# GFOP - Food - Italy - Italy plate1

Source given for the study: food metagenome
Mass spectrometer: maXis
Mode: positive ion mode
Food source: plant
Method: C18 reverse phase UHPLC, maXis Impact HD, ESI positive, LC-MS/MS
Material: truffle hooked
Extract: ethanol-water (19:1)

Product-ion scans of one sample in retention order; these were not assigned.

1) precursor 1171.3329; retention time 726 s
strong (>30%): 1171.3364
medium (5-30%): 283.2612 309.2783 310.2819
weak (<5%): 1168.8636

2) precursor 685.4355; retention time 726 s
strong (>30%): 615.4972 685.4363
medium (5-30%): 616.4976 617.4969
weak (<5%): 683.4608

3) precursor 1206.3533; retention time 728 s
strong (>30%): 1206.3561
medium (5-30%): 309.2787 310.2813
weak (<5%): 265.2511 311.2943 353.3018 1203.3843 1203.8823 1204.3666

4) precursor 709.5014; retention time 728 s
strong (>30%): 641.5106 642.5153
medium (5-30%): 315.1918 643.5197 707.4797
weak (<5%): 706.4797

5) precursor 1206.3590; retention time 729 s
strong (>30%): 1206.3560
medium (5-30%): 309.2776
weak (<5%): 265.2552 310.2825 1203.3755 1203.8922 1204.3652

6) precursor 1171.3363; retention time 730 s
strong (>30%): 1171.3342
medium (5-30%): 283.2646 309.2760 1168.3473
weak (<5%): 310.2825

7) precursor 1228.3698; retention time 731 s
strong (>30%): 1228.3674
medium (5-30%): 309.2790 310.2821
weak (<5%): 525.3719 570.4067 701.4838 745.5071 789.5317 1225.3811 1225.8967 1226.3953

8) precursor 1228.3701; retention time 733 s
strong (>30%): 1228.3690
medium (5-30%): 309.2798 310.2837
weak (<5%): 265.2508 311.2893 353.3092 613.4265 657.4543 1225.8949 1226.3948 1226.8491

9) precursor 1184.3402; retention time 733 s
strong (>30%): 1184.3422
medium (5-30%): 309.2795 310.2834 1180.8352
weak (<5%): 265.2533 1180.3534 1181.3584 1181.8535 1182.3651

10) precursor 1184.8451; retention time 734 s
strong (>30%): 1184.8472
medium (5-30%): 309.2785 310.2800
weak (<5%): 265.2546 1180.8446 1181.3472 1181.8533 1182.3665 1182.8575

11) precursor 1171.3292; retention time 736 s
strong (>30%): 1171.3387
medium (5-30%): 283.2660 309.2793
weak (<5%): 310.2774 1168.3597 1168.8584 1169.3618

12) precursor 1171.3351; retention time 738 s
strong (>30%): 1171.3379
medium (5-30%): 283.2612 309.2783
weak (<5%): 310.2802 1168.3505 1168.8566 1169.3690

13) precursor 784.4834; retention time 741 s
strong (>30%): 784.4831
medium (5-30%): 124.0863 167.9795 187.0370 325.2197 439.2234 504.2549

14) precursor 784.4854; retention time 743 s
strong (>30%): 784.4868
medium (5-30%): 185.9945 187.0365 439.2158 504.2482
weak (<5%): 124.0879 166.0972 167.9783

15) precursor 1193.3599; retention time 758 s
strong (>30%): 1193.3497
medium (5-30%): 309.2779 310.2809 1191.8273
weak (<5%): 283.2639 1191.3992

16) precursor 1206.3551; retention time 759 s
strong (>30%): 1206.3586
medium (5-30%): 309.2784
weak (<5%): 265.2505 310.2810 613.4393 1171.3344 1203.3643 1203.8881 1204.2881 1204.3837

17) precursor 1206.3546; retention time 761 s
strong (>30%): 1206.3569
medium (5-30%): 309.2777
weak (<5%): 149.1331 265.2540 310.2831 569.4026 1203.3849 1203.8811 1204.3715 1204.8350

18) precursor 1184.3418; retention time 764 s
strong (>30%): 1184.3433
medium (5-30%): 309.2790
weak (<5%): 121.1015 310.2810 311.2928 1180.3436 1180.8461 1181.3575 1181.8574 1182.3143

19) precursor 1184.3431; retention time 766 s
strong (>30%): 1184.3453
medium (5-30%): 309.2790
weak (<5%): 247.2429 265.2482 310.2795 613.4238 1180.3545 1180.8527 1181.3558 1181.8508 1182.3629

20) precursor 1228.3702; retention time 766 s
strong (>30%): 1228.3728
medium (5-30%): 309.2782
weak (<5%): 310.2845 658.4717 745.5037 789.5433 1225.3826 1225.8948 1226.4062

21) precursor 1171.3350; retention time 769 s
strong (>30%): 1171.3362
medium (5-30%): 309.2779
weak (<5%): 283.2598 310.2813 1169.8057

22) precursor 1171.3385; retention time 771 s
strong (>30%): 1171.3354
medium (5-30%): 283.2640 309.2767
weak (<5%): 284.2745 789.5312 1168.8566 1169.3654

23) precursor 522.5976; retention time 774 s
strong (>30%): 522.5977
medium (5-30%): 270.2796 283.2636

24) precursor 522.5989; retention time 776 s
strong (>30%): 522.5957
medium (5-30%): 270.2787 283.2654 288.2860

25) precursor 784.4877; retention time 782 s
strong (>30%): 784.4865
medium (5-30%): 325.2092 439.2238 504.2455
weak (<5%): 167.9779 185.9869 505.2415

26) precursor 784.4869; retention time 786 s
strong (>30%): 784.4879
medium (5-30%): 167.9786 325.2130 439.2207 504.2441
weak (<5%): 184.0715 185.9905 226.0215 326.2135 440.2279 461.2030 482.2613 505.2492 741.4366 742.4424
